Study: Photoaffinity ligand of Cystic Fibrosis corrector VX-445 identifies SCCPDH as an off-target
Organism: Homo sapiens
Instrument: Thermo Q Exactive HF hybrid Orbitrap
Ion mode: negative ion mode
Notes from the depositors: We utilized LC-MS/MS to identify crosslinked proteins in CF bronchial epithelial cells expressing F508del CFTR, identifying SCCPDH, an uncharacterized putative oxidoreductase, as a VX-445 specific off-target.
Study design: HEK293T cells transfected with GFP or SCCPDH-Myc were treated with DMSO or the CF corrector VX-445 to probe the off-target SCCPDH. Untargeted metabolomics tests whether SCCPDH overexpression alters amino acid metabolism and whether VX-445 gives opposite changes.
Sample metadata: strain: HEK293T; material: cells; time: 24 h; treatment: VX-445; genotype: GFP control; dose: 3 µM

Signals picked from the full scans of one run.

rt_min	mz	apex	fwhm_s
1.47	497.168	4.3e5	3
1.48	112.985	4.2e6	1
1.49	353.049	3.8e5	4
1.66	159.066	4.6e5	2
1.67	97.066	3.6e5	4
1.73	103.040	6.2e5	4
1.75	131.034	3.7e5	3
1.76	246.099	3.8e5	7
1.77	103.040	2.5e5	2
1.78	307.112	3.4e5	5
1.78	245.093	1.5e7	4
1.78	491.194	1.9e6	3
1.78	244.087	9.3e5	4
1.78	291.099	2.4e5	4
1.80	231.931	3.0e5	10
1.83	192.066	6.0e5	5
1.83	202.108	3.9e5	4
1.84	353.049	2.5e5	12
1.86	129.055	8.5e5	4
1.88	117.018	6.5e5	1
1.89	117.018	1.4e6	1
1.91	117.019	6.3e6	1
1.92	214.880	3.6e5	4
1.93	118.022	6.2e5	3
1.94	73.029	1.0e6	2
1.94	117.018	1.4e7	3
1.94	146.965	6.2e5	3
1.95	99.009	2.5e5	1
1.98	243.899	5.4e6	4
1.98	146.965	7.0e5	8
1.98	195.906	4.8e5	7
1.98	117.018	7.3e6	1
1.98	247.892	3.1e5	9
1.99	241.899	3.1e6	10
1.99	117.018	5.3e6	2
2.00	137.035	3.0e5	5
2.01	243.899	5.5e6	5
2.01	245.895	2.2e6	9
2.04	137.035	2.4e5	3
2.07	214.880	4.7e5	10
2.12	281.099	4.1e5	3
2.14	218.103	3.0e6	2
2.15	204.017	2.8e5	1
2.15	133.991	3.4e5	8
2.16	219.106	3.0e5	5
2.16	105.017	3.4e5	2
2.16	244.100	3.4e5	4
2.18	159.008	3.9e5	2
2.21	133.011	2.3e5	4
2.21	204.017	1.1e6	3
2.23	158.011	4.2e5	5
2.23	104.021	3.6e5	5
2.23	133.011	2.6e5	2
2.24	205.013	1.6e6	12
2.24	204.017	1.2e6	2
2.24	249.021	3.8e5	10
2.24	248.024	3.8e5	10
2.25	105.017	7.2e5	12
2.25	159.008	5.7e5	4
2.25	131.013	2.6e5	11
2.26	233.009	2.6e5	8
2.26	158.011	4.2e5	4
2.26	203.021	2.9e5	13
2.27	204.017	1.2e6	7
2.27	133.011	2.4e5	3
2.29	115.039	2.9e5	13
2.33	158.011	3.2e5	5
2.34	106.040	2.9e5	1
2.41	112.985	3.3e5	37
2.43	203.034	5.3e5	2
2.43	202.038	4.1e5	2
2.44	89.024	1.2e7	1
2.44	115.020	1.0e6	2
2.44	89.024	2.1e7	1
2.44	188.045	1.0e6	1
2.44	89.024	3.2e7	1
2.45	89.024	6.1e7	1
2.45	114.024	2.7e5	2
2.46	115.020	1.2e6	2
2.46	89.024	9.6e7	1
2.46	161.026	3.7e5	7
2.47	188.045	1.7e6	2
2.48	187.041	2.8e7	3
2.48	201.038	7.0e5	8
2.48	186.045	7.6e6	6
2.48	90.028	5.5e6	1
2.49	114.024	3.6e5	6
2.49	89.024	1.6e8	2
2.49	179.055	4.0e5	6
2.50	90.028	5.4e6	3
2.50	71.014	2.5e5	6
2.50	89.024	1.6e8	3
2.50	87.009	3.6e5	6
2.52	89.024	1.5e8	1
2.53	187.048	3.7e5	1
2.54	89.024	1.2e8	3
2.56	243.968	3.4e5	24
2.58	90.028	2.5e6	1
2.59	89.024	6.1e7	1
2.59	201.038	5.5e5	2
2.60	89.025	5.7e7	1
2.61	89.024	7.2e7	3
2.62	201.038	5.1e5	8
2.64	187.041	8.2e6	6
2.64	115.020	4.6e5	3
2.64	90.028	1.6e6	1
2.64	173.008	3.0e5	1
2.65	89.024	4.7e7	1
2.66	89.024	4.3e7	5
2.67	89.025	3.4e7	1
2.68	173.008	5.7e5	4
2.68	161.045	3.9e5	6
2.69	89.024	3.2e7	2
2.69	90.028	1.0e6	1
2.70	90.028	1.0e6	1
2.70	112.985	3.4e5	7
2.70	186.045	1.2e6	4
2.70	106.041	3.6e5	2
2.71	89.024	2.7e7	2
2.71	90.028	9.8e5	10
2.76	112.985	3.3e5	3
2.77	89.024	2.2e7	4
2.79	130.050	6.3e5	3
2.83	189.057	6.7e5	10
2.84	112.985	3.4e5	2
2.84	106.040	2.4e5	1
2.84	112.985	3.4e5	19
2.85	89.024	1.6e7	1
2.86	201.038	4.0e5	4
2.86	89.024	1.4e7	1
2.87	89.024	1.4e7	2
2.90	201.038	4.4e5	3
2.90	89.024	1.2e7	1
2.92	89.024	1.3e7	4
2.93	187.041	9.8e5	2
2.94	90.028	3.5e5	1
2.94	201.038	4.5e5	6
2.95	89.024	1.0e7	1
2.95	186.045	2.5e5	11
2.99	89.024	9.0e6	1
2.99	89.024	9.2e6	2
3.04	89.024	8.5e6	3
3.04	201.038	3.9e5	4
3.05	89.024	7.1e6	3
3.10	89.024	6.7e6	5
3.16	89.024	5.7e6	4
3.18	187.041	3.6e5	8
3.19	356.121	3.7e5	14
3.20	312.095	5.1e5	15
3.21	89.024	4.8e6	2
3.21	333.094	2.8e5	13
3.22	89.025	4.4e6	1
3.24	134.046	2.6e5	2
3.25	134.046	2.5e5	11
3.26	89.024	4.3e6	2
3.33	89.024	3.6e6	1
3.33	89.024	3.7e6	6
3.36	87.009	6.0e5	12
3.42	89.024	3.0e6	1
3.43	89.024	2.9e6	1
3.44	89.024	2.9e6	2
3.48	89.024	2.7e6	2
3.49	89.024	2.6e6	2
3.52	89.024	2.5e6	2
3.58	89.024	2.3e6	4
3.61	89.024	2.1e6	2
3.62	89.024	2.1e6	6
3.69	106.041	2.3e5	1
3.71	89.024	2.0e6	6
3.83	89.025	2.1e6	1
3.89	89.024	3.2e6	4
3.90	89.024	3.2e6	1
3.92	89.024	3.0e6	1
3.95	89.024	3.6e6	2
3.96	112.985	7.5e5	12
3.96	132.867	3.4e5	17
3.96	89.024	3.7e6	1
3.97	89.024	3.2e6	2
4.00	146.045	7.7e5	2
4.02	146.045	8.9e5	3
4.02	112.985	6.9e5	7
4.03	89.024	3.2e6	1
4.04	89.024	2.8e6	1
4.20	89.024	1.0e6	1
4.22	543.131	3.6e5	7
4.29	160.841	2.9e6	2
4.30	193.815	4.8e5	2
4.30	125.872	3.0e5	3
4.30	579.108	2.5e5	4
4.30	160.841	3.7e6	1
4.30	201.802	9.3e5	4
4.30	92.928	3.7e5	2
4.31	205.839	4.2e5	2
4.31	207.836	4.2e5	2
4.31	125.873	3.1e5	1
4.32	271.062	5.2e6	12
4.32	307.038	2.0e6	4
4.32	92.928	4.8e5	3
4.33	193.815	4.5e5	2
4.33	94.925	3.4e5	3
4.34	158.846	3.9e5	4
4.34	160.841	6.4e6	2
4.34	198.808	2.3e5	13
4.35	164.835	1.9e6	4
4.35	146.045	9.1e5	1
4.35	132.867	3.5e5	3
4.35	201.802	8.8e5	2
4.36	92.928	3.9e5	6
4.36	219.845	2.3e5	13
4.36	307.112	6.0e5	6
4.37	134.894	2.6e5	4
4.37	146.045	1.3e6	4
4.37	158.846	4.9e5	5
4.37	193.815	3.6e5	1
4.37	161.842	3.1e5	7
4.38	190.072	5.2e6	5
4.38	160.841	7.6e6	3
4.38	162.838	7.0e6	12
4.39	197.807	1.1e7	18
4.39	195.811	8.6e6	13
4.39	199.804	4.9e6	13
4.39	257.819	2.8e6	13
4.39	255.822	2.8e6	13
4.39	201.802	1.1e6	2
4.39	259.816	8.9e5	13
4.39	193.815	5.0e5	8
4.39	134.894	3.7e5	5
4.39	153.868	3.1e5	7
4.39	162.839	5.8e6	1
4.40	164.835	2.1e6	5
4.41	158.846	4.5e5	2
4.42	96.969	3.0e5	2
4.42	132.867	2.9e5	2
4.43	160.841	7.1e6	8
4.43	164.838	8.3e5	8
4.45	132.867	3.0e5	6
4.45	158.846	4.5e5	4
4.45	92.928	3.9e5	1
4.47	201.802	7.9e5	3
4.48	164.838	1.9e6	4
4.48	96.969	3.4e5	4
4.49	161.842	3.6e5	7
4.49	162.839	5.8e6	2
4.49	94.925	4.0e5	3
4.49	166.836	2.9e5	13
4.50	162.841	1.0e6	1
4.50	164.839	1.0e6	4
4.50	201.802	9.7e5	6
4.50	166.834	4.4e5	13
4.51	195.811	7.4e6	5
4.52	94.925	4.6e5	2
4.52	158.846	3.3e5	4
4.52	89.024	7.6e5	2
4.53	92.928	6.3e5	4
4.53	94.925	4.5e5	3
4.53	207.836	4.1e5	2
4.53	125.872	2.9e5	4
4.54	205.839	4.2e5	1
4.54	199.804	4.4e6	5
4.54	193.815	4.3e5	4
4.55	89.024	9.0e5	2
4.57	92.928	3.0e5	2
4.57	112.985	2.3e5	2
4.60	160.841	1.5e6	1
4.61	162.838	1.5e6	2
4.61	89.024	7.5e5	2
4.62	162.838	1.4e6	3
4.65	132.867	2.5e5	8
4.69	188.056	1.6e6	4
4.72	89.025	7.1e5	2
4.73	206.101	5.8e5	2
4.75	172.121	1.2e6	2
4.75	206.101	7.9e5	1
4.77	89.024	8.0e5	5
4.81	206.101	1.4e6	7
4.81	203.082	2.8e5	8
4.81	231.931	3.4e5	13
4.81	147.029	3.0e5	3
4.82	173.125	4.9e5	3
4.83	89.024	8.5e5	13
4.83	147.029	3.5e5	2
4.84	171.115	3.7e5	4
4.84	172.121	5.8e6	8
4.84	164.071	1.4e6	9
4.84	112.985	4.3e5	18
4.88	240.109	2.7e5	10
4.89	112.985	4.1e5	9
4.91	174.040	4.7e5	1
4.94	174.040	3.0e6	1
4.95	130.087	3.8e5	7
4.96	218.067	3.1e5	5
4.98	130.050	6.1e5	3
5.00	174.040	1.2e7	6
5.00	130.050	6.7e5	1
5.00	88.040	3.1e5	5
5.01	371.071	2.5e5	5
5.02	130.050	6.4e5	3
5.02	175.044	6.8e5	1
5.07	128.034	6.6e5	1
5.10	128.035	2.2e6	1
5.10	112.985	3.4e5	6
5.12	279.060	2.3e5	4
5.13	128.035	3.3e6	2
5.13	132.867	2.3e5	13
5.15	128.034	2.7e6	1
5.16	128.035	3.1e6	3
5.21	89.024	7.1e5	2
5.22	112.985	4.4e5	6
5.23	89.024	6.7e5	3
5.23	130.087	4.7e5	2
5.24	112.985	4.5e5	5
5.25	146.045	8.2e5	1
5.25	130.087	5.3e5	4
5.27	146.045	1.6e6	1
5.29	89.024	6.6e5	2
5.30	128.959	8.7e5	1
5.33	128.959	3.0e6	1
5.34	128.959	6.4e6	1
5.36	130.957	1.2e6	2
5.37	128.959	1.5e7	2
5.39	89.024	5.7e5	4
5.40	632.729	7.3e5	6
5.40	884.614	3.4e5	8
5.40	843.632	2.3e5	7
5.41	128.959	1.9e7	4
5.41	296.882	2.9e6	5
5.41	380.844	2.7e6	5
5.41	464.805	1.7e6	5
5.41	548.767	1.3e6	5
5.41	212.921	1.1e6	5
5.41	716.691	6.0e5	7
5.41	89.024	5.3e5	1
5.41	800.652	4.6e5	8
5.46	128.959	1.1e7	3
5.48	89.024	5.0e5	3
5.50	148.043	2.5e5	5
5.58	112.985	4.4e5	8
5.59	89.024	6.5e5	13
5.62	215.159	2.3e6	4
5.62	231.062	9.6e5	4
5.63	152.119	8.1e5	2
5.64	303.083	1.1e6	4
5.64	261.073	7.5e5	4
5.66	320.062	1.2e6	4
5.66	302.052	3.0e5	4
5.67	112.985	4.9e5	2
5.73	89.024	5.4e5	1
5.73	112.985	5.3e5	4
5.76	89.024	5.5e5	2
5.77	112.985	5.4e5	3
5.81	89.024	5.8e5	3
5.82	112.985	5.2e5	7
5.82	89.024	6.1e5	2
5.86	89.024	5.9e5	3
5.88	89.024	5.9e5	2
5.92	89.024	5.9e5	4
5.93	180.066	7.5e5	8
5.94	112.985	5.3e5	3
5.94	248.054	3.1e5	6
5.96	112.985	1.3e6	2
6.00	112.985	4.3e6	2
6.01	112.985	6.1e6	1
6.03	112.985	9.6e6	2
6.06	112.985	1.4e7	2
6.08	113.988	3.5e5	3
6.10	656.886	5.6e5	12
6.10	690.880	2.3e5	10
6.11	588.898	7.4e5	12
6.11	112.985	1.8e7	3
6.11	248.960	2.1e6	8
6.12	180.972	1.5e6	8
6.12	520.910	8.9e5	12
6.12	860.850	2.5e5	10
6.12	724.874	5.1e5	11
6.12	316.948	2.2e6	8
6.12	384.935	1.4e6	9
6.12	452.923	1.3e6	11
6.12	113.988	4.2e5	4
6.13	792.862	3.6e5	11
6.19	124.006	1.4e6	1
6.19	181.071	6.0e5	1
6.21	124.007	1.3e6	2
6.25	181.071	2.5e6	4
6.25	227.077	3.0e5	7
6.27	89.024	5.8e5	12
6.29	89.025	5.5e5	3
6.30	112.985	8.5e5	4
6.35	112.985	6.8e5	4
6.41	89.024	4.7e5	2
6.42	112.985	5.6e5	2
6.44	89.024	5.0e5	1
6.45	112.985	5.6e5	3
6.46	89.024	4.8e5	2
6.50	89.024	4.9e5	17
6.51	112.985	5.9e5	4
6.57	112.985	5.5e5	5
6.70	112.985	4.9e5	3
6.74	112.985	4.9e5	2
6.76	89.024	4.1e5	2
6.79	112.985	5.0e5	3
